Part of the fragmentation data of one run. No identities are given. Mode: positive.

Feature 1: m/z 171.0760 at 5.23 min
69.0457 10
72.0454 47
81.0455 10
82.0534 6
83.0864 11
89.0717 101
95.0610 5
107.0610 48
109.0402 12
111.0559 12
123.0557 79
123.0922 6
125.0711 28
135.0557 11
153.0663 50
171.0768 999

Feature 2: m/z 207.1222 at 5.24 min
59.0502 287
87.0449 999
89.0605 771
103.0761 78
116.0534 172
121.0864 207
131.0706 240
133.0864 340
149.0229 62
166.0733 62
183.0590 48

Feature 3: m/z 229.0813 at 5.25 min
85.0797 53
115.0510 50
142.0874 65
181.0624 53
211.0719 268
211.1078 70
229.0824 999

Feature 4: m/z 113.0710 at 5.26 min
68.0504 65
71.0613 675
95.0611 258
96.0690 443
113.0715 999

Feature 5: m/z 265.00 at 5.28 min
196.9671 26
223.9774 418
241.9879 999
256.0039 284

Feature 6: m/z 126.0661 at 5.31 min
81.0455 16
83.0612 39
108.0452 12
108.0563 22
109.0403 50
126.0667 999

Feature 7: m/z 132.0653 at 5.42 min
58.0662 36
60.0454 999
68.0505 55
70.0297 20
72.0453 68
73.0294 135
84.0452 38
85.0293 46
86.0609 49
114.0556 94
132.0660 283

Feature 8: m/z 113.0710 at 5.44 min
68.0505 186
71.0613 41
95.0611 999
96.0691 26
113.0715 673

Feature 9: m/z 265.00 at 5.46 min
196.9667 39
223.9774 508
241.9880 999
256.0039 269

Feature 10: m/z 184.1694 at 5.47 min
72.0453 26
101.0605 21
102.0921 999
103.0953 28
128.1075 214
184.1701 203

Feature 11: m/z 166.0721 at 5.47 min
110.0355 10
121.0891 9
128.0461 16
149.0240 12
149.0462 21
166.0728 999

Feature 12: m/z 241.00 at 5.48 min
60.0454 159
60.9048 38
73.9260 36
126.0666 147
213.9931 999
223.9771 393
232.0040 824

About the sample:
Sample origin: Burkholderia_sp
Instrument: Q Exactive
Preparation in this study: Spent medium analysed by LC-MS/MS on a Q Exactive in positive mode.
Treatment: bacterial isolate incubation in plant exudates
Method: Q Exactive, positive mode, LC-MS/MS
Strain: URHA0054
Material: spent medium
Study: Avena isolates exudates uptake
Keywords: Avena, isolates, exudates, uptake
